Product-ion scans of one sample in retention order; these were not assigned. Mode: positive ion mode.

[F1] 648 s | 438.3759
217.0022 (561), 237.0018 (551), 242.2836 (796), 270.3102 (489), 281.1182 (489), 304.8446 (540), 315.1592 (999), 357.2691 (500), 401.6993 (500), 435.3452 (561)

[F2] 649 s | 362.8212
158.9676 (431), 226.9522 (999), 227.1214 (84), 228.9438 (72), 268.3018 (85), 294.9372 (72), 314.8345 (84), 360.1146 (89), 361.1575 (78), 361.2345 (148)

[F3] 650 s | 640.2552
149.0608 (306), 158.9643 (393), 226.9532 (999), 265.9616 (317), 283.2596 (355), 402.9603 (355), 556.8226 (306), 637.9600 (311), 638.3513 (366), 638.5954 (382)

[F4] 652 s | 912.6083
158.9652 (88), 226.9499 (153), 362.9279 (68), 430.9110 (82), 438.4886 (65), 494.5627 (999), 495.5669 (378), 496.5674 (123), 522.5921 (75), 910.6698 (77)

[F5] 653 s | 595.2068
152.0325 (441), 171.0651 (616), 205.2038 (466), 226.9466 (999), 320.8711 (450), 365.6912 (666), 525.2859 (633), 539.5934 (675), 591.4999 (491), 593.3679 (533)

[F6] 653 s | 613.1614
133.0869 (386), 207.0953 (386), 226.9519 (708), 227.2020 (425), 253.1341 (425), 255.2405 (401), 379.9149 (401), 543.8824 (409), 609.4981 (622), 611.4121 (999)

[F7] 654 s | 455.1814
167.1803 (454), 184.8944 (520), 226.2533 (982), 230.2460 (792), 254.2797 (999), 315.1688 (454), 413.2615 (503), 436.4833 (619), 437.4905 (553), 453.2230 (603)

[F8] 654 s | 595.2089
151.0767 (512), 184.8904 (999), 226.9519 (967), 229.0728 (422), 252.8735 (715), 525.2780 (447), 529.3008 (495), 549.1521 (430), 593.3802 (593), 593.5199 (560)

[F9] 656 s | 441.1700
226.9597 (25), 315.1541 (33), 438.2425 (41), 438.5014 (999), 439.5056 (592)

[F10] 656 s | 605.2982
129.9893 (285), 173.0791 (289), 175.0306 (314), 200.9550 (305), 309.2388 (718), 319.2234 (999), 320.2223 (392), 437.2827 (355), 603.4026 (359), 603.4562 (466)

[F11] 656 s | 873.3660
226.9489 (388), 438.5013 (374), 439.4978 (190), 440.5052 (178), 441.2949 (999), 442.2953 (270), 454.4972 (246), 455.3111 (601), 456.3196 (294), 566.8856 (126)

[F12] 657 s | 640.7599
158.9674 (514), 184.8883 (747), 226.9545 (785), 283.2619 (999), 303.1400 (486), 363.1750 (495), 566.9016 (476), 571.3261 (588), 638.5429 (476), 638.9282 (476)

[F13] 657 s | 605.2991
129.9882 (347), 173.0818 (268), 183.1825 (217), 265.9616 (236), 308.3288 (176), 309.2394 (249), 319.2229 (999), 401.9286 (296), 439.0056 (173), 603.3719 (312)

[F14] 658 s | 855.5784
158.9654 (189), 226.9509 (397), 227.9520 (187), 243.9385 (169), 438.5004 (574), 439.5050 (320), 441.2963 (999), 442.2975 (317), 583.8749 (179), 853.5656 (155)

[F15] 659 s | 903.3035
226.9500 (761), 430.9160 (437), 455.3142 (324), 565.2399 (999), 566.8948 (433), 605.2681 (433), 625.2632 (649), 626.2757 (333), 770.8440 (489), 838.8426 (389)

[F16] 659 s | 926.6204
158.9635 (92), 226.9524 (170), 320.8678 (78), 362.9280 (103), 430.9163 (79), 494.5664 (999), 495.5677 (478), 496.5710 (90), 508.5782 (162), 651.8787 (55)

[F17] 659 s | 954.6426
158.9678 (67), 216.9242 (62), 226.9500 (269), 242.9264 (74), 446.3805 (63), 494.5699 (103), 498.8987 (100), 522.5952 (999), 523.6005 (310), 525.6126 (76)

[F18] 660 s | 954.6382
226.9503 (120), 294.9332 (94), 339.0495 (90), 438.4920 (81), 456.3079 (84), 494.5633 (80), 520.5799 (89), 522.5967 (999), 523.5964 (699), 524.6042 (139)

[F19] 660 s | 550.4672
195.0692 (416), 219.1147 (372), 244.1622 (357), 282.3167 (343), 468.4360 (408), 474.3991 (335), 481.2554 (999), 508.5403 (357), 547.4222 (423), 548.4207 (460)

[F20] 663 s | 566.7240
158.9635 (493), 226.9517 (623), 362.9261 (999), 430.9130 (773), 433.0185 (139), 456.3105 (139), 498.8955 (148), 500.9229 (130), 564.6054 (186), 564.6409 (137)

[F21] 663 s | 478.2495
141.1723 (197), 149.0221 (253), 256.3067 (233), 310.8748 (209), 414.2885 (209), 441.2950 (999), 446.0811 (201), 475.3064 (546), 476.3224 (261), 476.4804 (201)

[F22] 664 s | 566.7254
158.9632 (411), 226.9502 (846), 267.2692 (149), 294.9375 (334), 362.9263 (999), 363.9294 (158), 430.9135 (933), 521.5945 (143), 563.8581 (172), 564.6172 (153)

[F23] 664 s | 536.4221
129.9873 (767), 167.0107 (465), 226.9538 (689), 265.0809 (517), 265.9685 (999), 287.1591 (543), 299.0694 (474), 371.1629 (482), 470.3748 (836), 533.3667 (689)

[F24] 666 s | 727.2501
226.9514 (999), 252.8745 (348), 320.8622 (483), 321.8572 (335), 345.1857 (322), 455.3283 (406), 593.8235 (425), 685.4329 (870), 686.4391 (606), 725.5714 (380)

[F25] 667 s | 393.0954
158.9635 (453), 183.0967 (312), 218.1943 (414), 226.9466 (999), 358.1653 (531), 362.6876 (429), 390.2558 (585), 390.3716 (328), 391.1960 (508), 391.3292 (320)

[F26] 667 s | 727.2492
252.8771 (226), 265.9635 (246), 362.9208 (207), 389.8510 (250), 441.0729 (222), 466.8151 (230), 482.1641 (207), 685.4285 (999), 686.4343 (620), 725.3317 (300)

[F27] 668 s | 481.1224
165.0878 (133), 211.1097 (135), 275.1117 (143), 279.1667 (140), 335.2540 (133), 441.2982 (999), 442.2925 (493), 478.3768 (153), 479.2098 (138), 479.2541 (163)

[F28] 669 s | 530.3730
221.1440 (265), 226.9521 (999), 284.8145 (254), 362.9258 (309), 464.2952 (326), 493.2525 (293), 518.8163 (259), 527.2817 (408), 528.3107 (386), 530.3679 (425)

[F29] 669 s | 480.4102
98.9833 (249), 158.9626 (152), 211.1066 (155), 227.1652 (164), 323.2390 (182), 437.9944 (158), 441.2990 (999), 442.3024 (443), 477.2865 (219), 478.3241 (161)

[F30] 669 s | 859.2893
226.9510 (649), 350.1701 (288), 438.5008 (880), 441.2982 (999), 442.2993 (389), 443.2880 (384), 455.3188 (367), 494.5759 (553), 666.8048 (316), 790.5632 (423)

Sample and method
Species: Cyanobacteria
Mass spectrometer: maXis
Preparation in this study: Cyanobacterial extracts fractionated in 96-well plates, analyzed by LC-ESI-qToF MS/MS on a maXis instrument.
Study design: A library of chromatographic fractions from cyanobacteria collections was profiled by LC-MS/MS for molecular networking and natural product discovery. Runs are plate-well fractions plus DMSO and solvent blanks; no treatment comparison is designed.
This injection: method: LC-ESI-qToF MS/MS, maXis
Project: Cyanobacteria
